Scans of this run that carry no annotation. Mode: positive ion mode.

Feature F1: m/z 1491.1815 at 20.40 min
<731.552, 57>; <732.560, 44>; <760.548, 85>; <761.555, 80>; <774.550, 8>; <775.573, 8>; <943.594, 89>; <944.606, 100>

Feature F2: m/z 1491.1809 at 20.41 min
<731.552, 58>; <760.546, 92>; <774.638, 8>; <943.555, 100>

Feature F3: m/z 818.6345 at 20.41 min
<183.983, 17>; <526.260, 4>; <759.400, 32>; <760.503, 100>

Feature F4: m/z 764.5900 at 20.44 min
<125.000, 5>; <184.073, 100>; <185.077, 45>; <186.077, 48>; <187.081, 11>

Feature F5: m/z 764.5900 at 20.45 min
<184.040, 100>; <185.044, 62>; <186.044, 65>; <187.022, 15>; <577.609, 4>; <623.792, 5>; <636.991, 7>; <735.539, 7>

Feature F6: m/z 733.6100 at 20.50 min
<184.073, 100>; <185.077, 25>; <186.077, 10>

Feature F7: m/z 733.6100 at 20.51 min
<184.006, 100>; <185.026, 31>; <186.003, 11>; <715.576, 18>

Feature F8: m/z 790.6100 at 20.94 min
<125.000, 4>; <184.073, 100>; <185.077, 41>; <186.077, 39>; <187.081, 8>; <649.517, 8>

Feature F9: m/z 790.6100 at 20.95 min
<183.989, 100>; <184.962, 39>; <185.971, 35>; <186.957, 6>; <649.402, 45>; <731.332, 5>; <747.380, 46>

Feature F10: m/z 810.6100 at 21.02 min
<184.025, 38>; <626.511, 18>; <627.532, 7>; <749.621, 11>; <750.508, 100>; <751.475, 38>

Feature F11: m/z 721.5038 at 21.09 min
<184.056, 100>; <185.074, 11>; <280.327, 13>; <580.465, 6>; <591.321, 5>; <596.437, 8>; <597.615, 12>; <663.457, 4>; <678.578, 5>; <703.666, 7>

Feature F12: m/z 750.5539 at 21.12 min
<184.000, 100>; <185.014, 22>; <361.210, 16>; <364.296, 15>; <390.229, 59>; <625.528, 49>; <626.481, 93>; <707.464, 16>; <732.608, 14>; <750.563, 17>

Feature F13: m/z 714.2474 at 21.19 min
<206.976, 5>; <237.032, 100>; <311.042, 15>; <354.987, 7>; <371.014, 11>; <385.043, 6>; <444.961, 5>; <459.027, 4>

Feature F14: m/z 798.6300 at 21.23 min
<183.986, 100>; <184.965, 16>; <738.410, 19>; <739.425, 7>

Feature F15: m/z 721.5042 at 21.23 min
<184.073, 100>; <185.077, 26>; <186.077, 12>

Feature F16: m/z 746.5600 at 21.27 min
<184.011, 100>; <184.970, 16>; <603.507, 7>; <604.568, 11>; <605.478, 75>; <728.553, 8>

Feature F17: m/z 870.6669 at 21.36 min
<125.000, 5>; <184.073, 100>

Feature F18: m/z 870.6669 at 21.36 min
<184.045, 5>; <811.366, 23>; <812.537, 100>

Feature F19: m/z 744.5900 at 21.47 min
<184.014, 85>; <504.315, 7>; <603.490, 100>; <684.481, 15>; <685.540, 9>

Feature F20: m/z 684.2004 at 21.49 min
<149.045, 28>; <221.084, 46>; <225.043, 25>; <281.051, 19>; <285.010, 18>; <341.017, 100>; <355.070, 68>; <359.028, 68>; <400.984, 17>; <429.088, 41>

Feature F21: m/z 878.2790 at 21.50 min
<236.993, 21>; <607.052, 7>; <828.211, 13>; <829.127, 100>

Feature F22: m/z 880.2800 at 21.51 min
<163.060, 4>; <223.064, 4>; <237.079, 100>; <238.080, 26>; <239.075, 22>; <311.098, 5>

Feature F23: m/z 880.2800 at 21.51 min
<237.065, 14>; <238.054, 4>; <830.253, 15>; <831.164, 100>

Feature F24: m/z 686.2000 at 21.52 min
<149.045, 51>; <221.084, 66>; <341.017, 92>; <342.017, 53>; <343.015, 100>; <355.069, 63>; <357.067, 68>; <359.028, 60>; <361.026, 71>; <431.086, 56>

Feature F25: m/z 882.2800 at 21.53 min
<163.060, 6>; <223.064, 5>; <237.079, 100>; <238.080, 48>; <239.076, 58>; <240.077, 12>; <311.097, 5>; <313.096, 5>

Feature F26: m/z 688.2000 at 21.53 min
<149.045, 45>; <221.084, 39>; <223.080, 40>; <341.017, 36>; <342.017, 39>; <343.015, 100>; <344.016, 40>; <345.013, 39>; <357.067, 58>; <361.025, 62>

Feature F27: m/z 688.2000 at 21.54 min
<342.930, 14>; <344.955, 7>; <356.984, 22>; <358.010, 9>; <358.985, 12>; <428.995, 12>; <430.004, 24>; <431.013, 100>; <432.013, 51>; <432.995, 79>

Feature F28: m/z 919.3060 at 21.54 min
<442.292, 4>; <833.767, 6>; <834.525, 100>; <836.606, 7>; <859.584, 16>; <860.551, 15>

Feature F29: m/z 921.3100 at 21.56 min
<433.936, 50>; <490.339, 48>; <637.977, 31>; <726.181, 16>; <794.532, 17>; <820.526, 28>; <835.550, 100>; <836.558, 54>; <858.452, 26>; <861.831, 60>

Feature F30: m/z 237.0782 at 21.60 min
<104.090, 99>; <109.131, 22>; <123.036, 12>; <134.975, 24>; <160.106, 12>; <177.097, 81>; <179.202, 49>; <218.120, 15>; <219.195, 100>; <224.058, 14>

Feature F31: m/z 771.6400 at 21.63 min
<184.001, 90>; <184.966, 5>; <629.524, 7>; <630.503, 100>; <711.477, 7>; <753.588, 11>

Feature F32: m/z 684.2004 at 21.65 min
<149.045, 28>; <221.084, 43>; <225.043, 24>; <281.051, 19>; <285.009, 16>; <341.017, 100>; <355.069, 64>; <359.028, 67>; <400.984, 15>; <429.088, 38>

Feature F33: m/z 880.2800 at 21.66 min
<237.079, 100>; <238.080, 24>; <239.076, 24>; <311.096, 4>

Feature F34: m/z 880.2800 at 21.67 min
<237.111, 15>; <609.180, 5>; <830.311, 13>; <831.238, 100>

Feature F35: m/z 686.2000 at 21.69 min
<341.096, 9>; <342.043, 5>; <343.104, 10>; <355.082, 12>; <356.190, 6>; <357.101, 14>; <429.041, 43>; <430.081, 35>; <431.092, 100>

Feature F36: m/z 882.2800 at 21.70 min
<163.060, 5>; <237.079, 100>; <238.079, 44>; <239.075, 61>; <240.076, 11>; <241.073, 4>; <311.098, 5>; <313.095, 5>

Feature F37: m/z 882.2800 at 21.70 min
<237.053, 10>; <238.156, 7>; <239.131, 8>; <611.265, 4>; <831.318, 6>; <832.683, 46>; <833.308, 100>

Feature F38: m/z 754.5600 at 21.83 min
<361.222, 15>; <362.228, 26>; <363.236, 18>; <392.268, 70>; <393.241, 100>; <394.238, 57>; <736.531, 26>

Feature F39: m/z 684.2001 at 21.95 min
<149.045, 27>; <221.084, 46>; <225.043, 26>; <281.051, 19>; <285.009, 17>; <341.017, 100>; <355.069, 56>; <359.028, 69>; <400.984, 15>; <429.088, 32>

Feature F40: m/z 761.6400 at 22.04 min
<184.022, 100>; <185.030, 31>; <186.014, 12>; <743.577, 19>

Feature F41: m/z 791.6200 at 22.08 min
<184.073, 100>; <185.077, 29>; <186.077, 19>

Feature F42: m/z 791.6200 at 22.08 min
<183.982, 100>; <184.957, 33>; <185.975, 16>; <761.949, 12>

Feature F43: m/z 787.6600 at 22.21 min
<184.024, 100>; <185.113, 28>; <186.084, 8>; <769.662, 22>

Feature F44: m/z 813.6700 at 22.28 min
<184.048, 100>; <185.021, 23>; <186.041, 6>; <794.638, 10>; <795.672, 15>

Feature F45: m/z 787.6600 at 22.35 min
<184.013, 100>; <184.989, 24>; <186.019, 8>; <769.657, 18>

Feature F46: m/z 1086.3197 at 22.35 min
<280.976, 25>; <340.994, 26>; <355.047, 97>; <428.997, 76>; <445.062, 14>; <503.033, 68>; <576.996, 19>; <1035.858, 13>; <1037.141, 100>; <1051.191, 22>

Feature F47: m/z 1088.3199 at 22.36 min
<355.014, 71>; <356.014, 43>; <357.102, 22>; <429.100, 32>; <431.107, 25>; <503.022, 39>; <505.050, 29>; <1037.806, 23>; <1039.148, 100>; <1053.142, 36>

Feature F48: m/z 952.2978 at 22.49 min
<237.048, 19>; <681.123, 8>; <902.264, 12>; <903.181, 100>

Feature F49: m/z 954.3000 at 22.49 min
<163.060, 4>; <223.064, 5>; <237.079, 100>; <238.080, 26>; <239.075, 18>; <311.097, 5>

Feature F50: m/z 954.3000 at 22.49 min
<237.075, 14>; <238.088, 4>; <683.164, 5>; <903.582, 5>; <904.454, 23>; <905.212, 100>

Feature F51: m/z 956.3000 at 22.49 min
<163.060, 5>; <223.063, 5>; <237.079, 100>; <238.080, 44>; <239.076, 50>; <240.076, 8>; <311.097, 5>

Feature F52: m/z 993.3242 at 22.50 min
<303.168, 30>; <544.647, 38>; <723.673, 25>; <811.004, 48>; <833.658, 46>; <835.595, 25>; <934.635, 25>; <974.752, 40>; <975.747, 100>; <976.631, 28>

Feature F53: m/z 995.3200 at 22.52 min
<457.328, 59>; <698.160, 24>; <773.583, 76>; <812.546, 21>; <901.668, 57>; <935.631, 90>; <954.792, 100>; <976.872, 19>

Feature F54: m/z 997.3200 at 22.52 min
<296.998, 35>; <776.546, 31>; <841.825, 45>; <879.579, 29>; <912.615, 72>; <920.228, 100>; <934.661, 80>; <948.284, 55>; <950.722, 35>; <988.042, 49>

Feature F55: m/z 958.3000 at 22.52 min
<163.060, 5>; <223.065, 6>; <237.079, 100>; <238.079, 58>; <239.076, 84>; <240.076, 28>; <241.072, 10>; <313.094, 6>; <942.237, 5>

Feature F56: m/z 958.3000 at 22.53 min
<237.009, 6>; <238.039, 5>; <239.033, 7>; <908.112, 38>; <909.154, 100>

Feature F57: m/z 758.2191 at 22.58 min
<149.045, 55>; <221.084, 49>; <225.043, 25>; <281.051, 100>; <299.061, 65>; <341.017, 69>; <355.069, 45>; <359.028, 48>; <415.036, 58>; <429.088, 18>

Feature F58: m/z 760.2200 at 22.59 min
<149.045, 86>; <221.084, 57>; <281.051, 100>; <282.051, 37>; <283.048, 44>; <299.061, 70>; <341.017, 53>; <343.015, 43>; <359.028, 39>; <417.034, 46>

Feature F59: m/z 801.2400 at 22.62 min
<184.043, 100>; <185.010, 16>; <782.670, 21>

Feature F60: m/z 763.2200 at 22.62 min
<146.982, 21>; <149.045, 27>; <184.073, 59>; <281.051, 17>; <282.051, 19>; <283.048, 26>; <301.058, 19>; <343.015, 21>; <638.584, 100>; <639.586, 31>

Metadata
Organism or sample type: Homo sapiens
Instrument: LTQ Velos ETD
Study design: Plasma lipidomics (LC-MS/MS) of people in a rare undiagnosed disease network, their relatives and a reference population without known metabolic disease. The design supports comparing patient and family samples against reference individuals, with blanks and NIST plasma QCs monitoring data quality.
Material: blood plasma
Clinical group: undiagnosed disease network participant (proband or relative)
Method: LC-MS/MS lipidomics positive mode
Title: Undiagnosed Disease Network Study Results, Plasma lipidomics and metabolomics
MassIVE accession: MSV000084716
